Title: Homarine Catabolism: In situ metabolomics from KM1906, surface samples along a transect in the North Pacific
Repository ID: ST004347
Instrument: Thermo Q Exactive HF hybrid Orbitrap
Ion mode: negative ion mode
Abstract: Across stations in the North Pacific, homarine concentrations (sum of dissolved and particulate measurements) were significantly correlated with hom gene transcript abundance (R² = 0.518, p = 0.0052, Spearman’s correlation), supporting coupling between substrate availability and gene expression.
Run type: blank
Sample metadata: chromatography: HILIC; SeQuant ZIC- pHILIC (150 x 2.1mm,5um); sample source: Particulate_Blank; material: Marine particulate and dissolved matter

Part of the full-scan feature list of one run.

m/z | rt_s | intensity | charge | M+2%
215.068 | 1199 | 4.7e4 | - | -
165.018 | 1200 | 5.6e4 | - | -
71.013 | 1200 | 5.6e4 | - | -
103.039 | 1200 | 4.9e4 | - | -
61.001 | 1201 | 2.7e5 | - | -
100.984 | 1201 | 2.7e5 | - | -
261.913 | 1201 | 5.3e4 | - | -
186.933 | 1201 | 3.9e4 | - | -
212.240 | 1201 | 5.9e4 | - | -
263.912 | 1201 | 5.5e4 | - | -
212.235 | 1202 | 6.8e4 | - | -
162.078 | 1203 | 7.2e4 | - | -
123.505 | 1203 | 3.8e4 | - | -
212.016 | 1204 | 6.7e4 | - | -
126.030 | 1204 | 5.7e4 | - | -
112.998 | 1204 | 5.6e4 | - | -
154.061 | 1204 | 5.6e4 | - | -
75.007 | 1205 | 1.3e5 | - | -
134.985 | 1205 | 7.1e4 | - | -
141.030 | 1205 | 5.2e4 | - | -
165.041 | 1205 | 4.3e4 | - | -
264.412 | 1206 | 5.6e4 | - | -
157.000 | 1206 | 4.5e4 | - | -
228.933 | 1207 | 8.1e4 | - | -
203.936 | 1207 | 5.6e4 | - | -
172.007 | 1208 | 4.0e4 | - | -
165.019 | 1209 | 5.2e4 | - | -
232.931 | 1209 | 4.2e4 | - | -
184.062 | 1210 | 1.5e5 | - | -
134.071 | 1210 | 1.3e5 | - | -
142.040 | 1210 | 8.5e4 | - | -
250.922 | 1210 | 8.3e4 | - | -
204.089 | 1210 | 7.3e4 | - | -
146.054 | 1210 | 7.1e4 | - | -
176.057 | 1210 | 6.3e4 | - | -
237.089 | 1210 | 6.3e4 | - | -
206.163 | 1210 | 5.5e4 | - | -
149.054 | 1211 | 6.2e4 | - | -
92.974 | 1211 | 4.1e4 | - | -
157.997 | 1211 | 5.4e4 | - | -
238.949 | 1211 | 4.3e4 | - | -
288.958 | 1212 | 6.2e4 | - | -
61.017 | 1213 | 2.2e5 | - | -
144.056 | 1213 | 2.0e5 | - | -
216.089 | 1213 | 1.6e5 | - | -
201.078 | 1213 | 1.5e5 | - | -
120.019 | 1213 | 1.2e5 | - | -
203.057 | 1213 | 1.1e5 | - | -
203.093 | 1213 | 9.2e4 | - | -
176.046 | 1213 | 8.4e4 | - | -
92.032 | 1213 | 8.4e4 | - | -
177.041 | 1213 | 8.2e4 | - | -
162.030 | 1213 | 7.9e4 | - | -
174.078 | 1213 | 7.7e4 | - | -
214.933 | 1213 | 7.2e4 | - | -
169.051 | 1213 | 6.1e4 | - | -
255.100 | 1213 | 5.9e4 | - | -
84.027 | 1213 | 5.6e4 | - | -
239.105 | 1213 | 5.0e4 | - | -
94.040 | 1213 | 4.9e4 | - | -
123.549 | 1213 | 4.5e4 | - | -
158.016 | 1213 | 4.0e4 | - | -
115.039 | 1214 | 1.4e5 | - | -
212.134 | 1214 | 5.8e4 | - | -
244.084 | 1214 | 5.6e4 | - | -
211.073 | 1214 | 5.2e4 | - | -
188.094 | 1214 | 4.1e4 | - | -
182.957 | 1214 | 3.9e4 | - | -
261.913 | 1215 | 6.2e4 | - | -
215.068 | 1215 | 5.5e4 | - | -
158.963 | 1215 | 4.9e4 | - | -
143.070 | 1215 | 4.1e4 | - | -
187.062 | 1216 | 2.4e5 | - | -
199.062 | 1216 | 8.7e4 | - | -
188.954 | 1216 | 7.3e4 | - | -
217.073 | 1216 | 6.3e4 | - | -
165.041 | 1216 | 6.3e4 | - | -
164.065 | 1216 | 6.1e4 | - | -
229.084 | 1216 | 5.6e4 | - | -
141.030 | 1216 | 5.1e4 | - | -
103.039 | 1216 | 4.6e4 | - | -
61.017 | 1217 | 2.4e5 | - | -
75.008 | 1217 | 1.3e5 | - | -
255.923 | 1217 | 7.6e4 | - | -
76.003 | 1217 | 5.5e4 | - | -
126.030 | 1217 | 4.3e4 | - | -
174.954 | 1218 | 7.5e4 | - | -
220.944 | 1218 | 6.1e4 | - | -
230.967 | 1218 | 5.2e4 | - | -
218.068 | 1218 | 4.1e4 | - | -
166.952 | 1219 | 7.0e4 | - | -
157.000 | 1219 | 5.8e4 | - | -
172.070 | 1219 | 3.8e4 | - | -
101.060 | 1220 | 1.7e5 | - | -
185.046 | 1220 | 6.7e4 | - | -
155.045 | 1220 | 4.6e4 | - | -
230.955 | 1220 | 4.0e4 | - | -
61.001 | 1220 | 2.9e5 | - | -
318.887 | 1220 | 5.0e4 | - | -
87.019 | 1221 | 5.2e4 | - | -
123.481 | 1221 | 4.2e4 | - | -
239.105 | 1221 | 3.8e4 | - | -
227.261 | 1222 | 7.7e4 | - | -
232.084 | 1223 | 6.6e4 | - | -
226.073 | 1223 | 4.0e4 | - | -
177.041 | 1224 | 5.1e4 | - | -
172.007 | 1224 | 4.3e4 | - | -
143.070 | 1224 | 4.0e4 | - | -
228.933 | 1225 | 4.8e4 | - | -
129.030 | 1226 | 5.8e4 | - | -
61.017 | 1227 | 2.8e5 | - | -
152.954 | 1228 | 4.9e4 | - | -
249.970 | 1228 | 4.4e4 | - | -
251.423 | 1228 | 4.2e4 | - | -
272.884 | 1229 | 4.9e4 | - | -
257.948 | 1229 | 4.2e4 | - | -
212.240 | 1230 | 5.4e4 | - | -
214.080 | 1230 | 2.4e5 | - | -
212.235 | 1230 | 9.2e4 | - | -
212.017 | 1231 | 7.3e4 | - | -
91.021 | 1232 | 2.4e5 | - | -
61.017 | 1232 | 2.0e5 | - | -
232.084 | 1232 | 3.9e4 | - | -
172.051 | 1233 | 6.5e4 | - | -
158.072 | 1233 | 5.3e4 | - | -
230.967 | 1233 | 4.3e4 | - | -
258.921 | 1234 | 7.1e4 | - | -
195.906 | 1234 | 6.8e4 | - | -
148.112 | 1234 | 5.2e4 | - | -
61.036 | 1234 | 4.9e4 | - | -
157.997 | 1234 | 3.9e4 | - | -
115.003 | 1235 | 5.4e4 | - | -
123.551 | 1235 | 4.0e4 | - | -
114.985 | 1235 | 3.9e4 | - | -
227.267 | 1236 | 4.8e4 | - | -
122.035 | 1237 | 2.8e5 | - | -
195.947 | 1237 | 8.6e4 | - | -
288.958 | 1238 | 4.5e4 | - | -
310.898 | 1238 | 3.9e4 | - | -
263.912 | 1239 | 8.3e4 | - | -
264.943 | 1240 | 4.5e4 | - | -
148.112 | 1241 | 5.7e4 | - | -
114.935 | 1241 | 4.9e4 | - | -
212.019 | 1242 | 7.3e4 | - | -
203.093 | 1243 | 1.0e5 | - | -
200.094 | 1243 | 9.1e4 | - | -
210.078 | 1243 | 9.0e4 | - | -
158.072 | 1243 | 7.9e4 | - | -
220.945 | 1243 | 7.7e4 | - | -
117.928 | 1243 | 6.9e4 | - | -
160.062 | 1243 | 6.3e4 | - | -
68.024 | 1243 | 6.1e4 | - | -
146.054 | 1243 | 5.8e4 | - | -
203.057 | 1243 | 5.6e4 | - | -
199.007 | 1243 | 5.0e4 | - | -
119.060 | 1244 | 7.5e4 | - | -
117.091 | 1244 | 6.5e4 | - | -
93.017 | 1244 | 6.1e4 | - | -
146.024 | 1244 | 5.9e4 | - | -
116.019 | 1244 | 5.6e4 | - | -
206.163 | 1244 | 5.3e4 | - | -
203.936 | 1244 | 5.1e4 | - | -
132.019 | 1245 | 5.6e4 | - | -
219.088 | 1245 | 5.3e4 | - | -
165.041 | 1246 | 4.9e4 | - | -
164.065 | 1246 | 4.4e4 | - | -
288.958 | 1246 | 4.2e4 | - | -
101.060 | 1247 | 1.9e5 | - | -
230.967 | 1247 | 7.7e4 | - | -
134.985 | 1247 | 7.1e4 | - | -
199.062 | 1247 | 6.3e4 | - | -
156.056 | 1247 | 5.6e4 | - | -
112.998 | 1247 | 5.5e4 | - | -
176.046 | 1247 | 5.1e4 | - | -
149.054 | 1248 | 5.7e4 | - | -
142.040 | 1248 | 5.5e4 | - | -
227.264 | 1249 | 8.8e4 | - | -
212.017 | 1249 | 8.6e4 | - | -
116.949 | 1249 | 7.0e4 | - | -
61.036 | 1249 | 4.9e4 | - | -
258.944 | 1249 | 4.6e4 | - | -
114.985 | 1249 | 4.1e4 | - | -
157.011 | 1250 | 8.7e4 | - | -
71.013 | 1250 | 6.8e4 | - | -
238.948 | 1250 | 6.4e4 | - | -
80.011 | 1250 | 6.0e4 | - | -
143.107 | 1250 | 2.5e5 | - | -
212.132 | 1250 | 8.8e4 | - | -
107.037 | 1250 | 6.1e4 | - | -
257.948 | 1251 | 4.8e4 | - | -
210.059 | 1252 | 2.8e5 | - | -
160.051 | 1252 | 2.0e5 | - | -
178.061 | 1252 | 1.3e5 | - | -
228.089 | 1252 | 1.0e5 | - | -
196.062 | 1252 | 9.1e4 | - | -
158.046 | 1252 | 8.6e4 | - | -
225.089 | 1252 | 8.4e4 | - | -
151.062 | 1252 | 7.6e4 | - | -
204.089 | 1252 | 7.4e4 | - | -
200.057 | 1252 | 7.4e4 | - | -
123.030 | 1252 | 6.3e4 | - | -
138.066 | 1253 | 2.9e5 | - | -
147.067 | 1253 | 2.7e5 | - | -
90.009 | 1253 | 2.4e5 | - | -
93.008 | 1253 | 2.3e5 | - | -
111.019 | 1253 | 2.3e5 | - | -
144.056 | 1253 | 1.9e5 | - | -
172.062 | 1253 | 1.9e5 | - | -
146.071 | 1253 | 1.8e5 | - | -
164.046 | 1253 | 1.8e5 | - | -
190.073 | 1253 | 1.8e5 | - | -
166.061 | 1253 | 1.8e5 | - | -
146.035 | 1253 | 1.7e5 | - | -
123.019 | 1253 | 1.7e5 | - | -
84.019 | 1253 | 1.7e5 | - | -
94.029 | 1253 | 1.6e5 | - | -
184.062 | 1253 | 1.6e5 | - | -
134.071 | 1253 | 1.5e5 | - | -
110.043 | 1253 | 1.5e5 | - | -
150.030 | 1253 | 1.5e5 | - | -
116.024 | 1253 | 1.5e5 | - | -
151.050 | 1253 | 1.4e5 | - | -
98.035 | 1253 | 1.4e5 | - | -
176.046 | 1253 | 1.4e5 | - | -
108.056 | 1253 | 1.2e5 | - | -
179.057 | 1253 | 1.1e5 | - | -
165.077 | 1253 | 1.1e5 | - | -
160.062 | 1253 | 1.1e5 | - | -
96.055 | 1253 | 1.1e5 | - | -
117.018 | 1253 | 1.1e5 | - | -
161.082 | 1253 | 1.0e5 | - | -
174.078 | 1253 | 1.0e5 | - | -
199.062 | 1253 | 9.9e4 | - | -
119.060 | 1253 | 9.1e4 | - | -
135.019 | 1253 | 8.9e4 | - | -
159.030 | 1253 | 8.9e4 | - | -
169.051 | 1253 | 8.6e4 | - | -
227.265 | 1253 | 8.5e4 | - | -
183.067 | 1253 | 8.3e4 | - | -
149.035 | 1253 | 8.3e4 | - | -
126.030 | 1253 | 7.9e4 | - | -
104.024 | 1253 | 7.9e4 | - | -
203.093 | 1253 | 7.6e4 | - | -
112.039 | 1253 | 7.5e4 | - | -
158.035 | 1253 | 7.5e4 | - | -
176.082 | 1253 | 7.5e4 | - | -
135.067 | 1253 | 7.3e4 | - | -
79.029 | 1253 | 7.2e4 | - | -
168.077 | 1253 | 7.0e4 | - | -
141.030 | 1253 | 6.8e4 | - | -
229.084 | 1253 | 6.7e4 | - | -
215.068 | 1253 | 6.6e4 | - | -
243.100 | 1253 | 6.3e4 | - | -
162.030 | 1253 | 5.8e4 | - | -
76.003 | 1253 | 5.7e4 | - | -
103.039 | 1253 | 5.1e4 | - | -
182.056 | 1253 | 5.1e4 | - | -
199.073 | 1253 | 5.0e4 | - | -
244.084 | 1253 | 4.8e4 | - | -
95.060 | 1253 | 4.7e4 | - | -
226.073 | 1253 | 4.6e4 | - | -
264.911 | 1253 | 4.3e4 | - | -
123.505 | 1253 | 3.9e4 | - | -
92.049 | 1254 | 2.1e5 | - | -
134.984 | 1254 | 5.4e4 | - | -
135.038 | 1254 | 3.8e4 | - | -
78.918 | 1255 | 7.0e4 | - | -
158.016 | 1255 | 5.0e4 | - | -
129.055 | 1256 | 7.1e4 | - | -
195.905 | 1256 | 5.1e4 | - | -
155.035 | 1256 | 5.0e4 | - | -
263.912 | 1257 | 8.4e4 | - | -
91.021 | 1258 | 2.2e5 | - | -
212.134 | 1258 | 9.1e4 | - | -
80.916 | 1258 | 7.9e4 | - | -
188.954 | 1258 | 7.3e4 | - | -
180.958 | 1258 | 6.8e4 | - | -
120.019 | 1259 | 1.2e5 | - | -
310.898 | 1259 | 6.2e4 | - | -
146.024 | 1259 | 5.4e4 | - | -
161.046 | 1259 | 2.0e5 | - | -
111.936 | 1259 | 6.3e4 | - | -
143.035 | 1259 | 6.0e4 | - | -
125.035 | 1260 | 2.7e5 | - | -
127.050 | 1260 | 1.2e5 | - | -
228.070 | 1260 | 8.0e4 | - | -
72.008 | 1260 | 7.0e4 | - | -
97.003 | 1260 | 6.1e4 | - | -
258.921 | 1260 | 5.6e4 | - | -
185.046 | 1260 | 4.2e4 | - | -
180.077 | 1261 | 6.2e4 | - | -
79.029 | 1261 | 5.5e4 | - | -
257.948 | 1261 | 5.4e4 | - | -
76.003 | 1261 | 5.1e4 | - | -
264.943 | 1261 | 4.9e4 | - | -
206.163 | 1261 | 4.6e4 | - | -
174.954 | 1262 | 6.5e4 | - | -
165.019 | 1262 | 6.1e4 | - | -
154.968 | 1262 | 4.3e4 | - | -
115.039 | 1263 | 1.1e5 | - | -
123.901 | 1263 | 3.8e4 | - | -
174.067 | 1264 | 9.0e4 | - | -
61.036 | 1264 | 5.9e4 | - | -
146.054 | 1265 | 8.0e4 | - | -
177.078 | 1269 | 2.6e5 | - | -
69.008 | 1269 | 2.5e5 | - | -
111.055 | 1269 | 2.5e5 | - | -
137.035 | 1269 | 2.4e5 | - | -
152.046 | 1269 | 2.2e5 | - | -
67.029 | 1269 | 2.2e5 | - | -
113.035 | 1269 | 2.1e5 | - | -
140.046 | 1269 | 2.1e5 | - | -
99.019 | 1269 | 1.9e5 | - | -
94.004 | 1269 | 1.6e5 | - | -
191.093 | 1269 | 1.2e5 | - | -
205.073 | 1269 | 1.1e5 | - | -
154.061 | 1269 | 1.0e5 | - | -
72.992 | 1269 | 9.3e4 | - | -
177.041 | 1269 | 9.2e4 | - | -
112.039 | 1269 | 9.1e4 | - | -
132.019 | 1269 | 7.5e4 | - | -
122.071 | 1269 | 7.4e4 | - | -
129.030 | 1269 | 7.2e4 | - | -
194.970 | 1269 | 6.3e4 | - | -
162.078 | 1269 | 5.8e4 | - | -
148.112 | 1269 | 4.5e4 | - | -
135.035 | 1269 | 3.8e4 | - | -
142.040 | 1269 | 7.8e4 | - | -
158.016 | 1269 | 5.5e4 | - | -
262.913 | 1269 | 5.1e4 | - | -
87.019 | 1269 | 5.0e4 | - | -
263.912 | 1270 | 6.8e4 | - | -
203.936 | 1270 | 6.8e4 | - | -
166.952 | 1270 | 6.0e4 | - | -
134.987 | 1270 | 6.0e4 | - | -
149.054 | 1270 | 4.7e4 | - | -
215.068 | 1271 | 4.9e4 | - | -
176.057 | 1272 | 4.3e4 | - | -
61.001 | 1273 | 2.7e5 | - | -
183.067 | 1273 | 7.8e4 | - | -
71.013 | 1273 | 5.2e4 | - | -
149.046 | 1274 | 2.9e5 | - | -
97.040 | 1274 | 2.7e5 | - | -
186.078 | 1274 | 2.5e5 | - | -
146.071 | 1274 | 2.4e5 | - | -
133.040 | 1274 | 2.3e5 | - | -
173.046 | 1274 | 2.2e5 | - | -
61.017 | 1274 | 2.1e5 | - | -
202.073 | 1274 | 2.1e5 | - | -
114.019 | 1274 | 2.0e5 | - | -
138.030 | 1274 | 2.0e5 | - | -
119.024 | 1274 | 2.0e5 | - | -
173.083 | 1274 | 1.9e5 | - | -
216.089 | 1274 | 1.8e5 | - | -
201.078 | 1274 | 1.5e5 | - | -
139.050 | 1274 | 1.5e5 | - | -
96.056 | 1274 | 1.4e5 | - | -
211.912 | 1274 | 1.3e5 | - | -
137.046 | 1274 | 1.3e5 | - | -
89.013 | 1274 | 1.2e5 | - | -
191.057 | 1274 | 1.2e5 | - | -
210.078 | 1274 | 1.1e5 | - | -
203.093 | 1274 | 1.0e5 | - | -
117.019 | 1274 | 1.0e5 | - | -
141.030 | 1274 | 9.4e4 | - | -
151.050 | 1274 | 8.8e4 | - | -
115.029 | 1274 | 8.6e4 | - | -
199.062 | 1274 | 8.4e4 | - | -
255.100 | 1274 | 6.6e4 | - | -
169.051 | 1274 | 6.5e4 | - | -
115.014 | 1274 | 6.1e4 | - | -
117.045 | 1274 | 6.0e4 | - | -
237.089 | 1274 | 5.9e4 | - | -
211.074 | 1274 | 5.7e4 | - | -
243.100 | 1274 | 5.7e4 | - | -
230.105 | 1274 | 5.4e4 | - | -
94.040 | 1274 | 4.9e4 | - | -
97.003 | 1274 | 4.5e4 | - | -
147.055 | 1274 | 4.2e4 | - | -
74.958 | 1274 | 4.1e4 | - | -
164.082 | 1275 | 9.2e4 | - | -
227.264 | 1275 | 7.8e4 | - | -
155.045 | 1275 | 4.9e4 | - | -
212.235 | 1276 | 1.0e5 | - | -
118.941 | 1276 | 4.3e4 | - | -
226.073 | 1277 | 5.8e4 | - | -
250.922 | 1278 | 5.5e4 | - | -
137.054 | 1278 | 4.7e4 | - | -
76.987 | 1278 | 7.1e4 | - | -
128.034 | 1278 | 5.1e4 | - | -
83.993 | 1278 | 4.9e4 | - | -
156.908 | 1280 | 7.3e4 | - | -
107.037 | 1280 | 6.5e4 | - | -
61.017 | 1281 | 3.1e5 | - | -
148.112 | 1281 | 5.1e4 | - | -
195.947 | 1282 | 6.1e4 | - | -
63.961 | 1282 | 4.3e4 | - | -
182.957 | 1283 | 5.6e4 | - | -
105.935 | 1283 | 4.5e4 | - | -
194.970 | 1283 | 4.4e4 | - | -
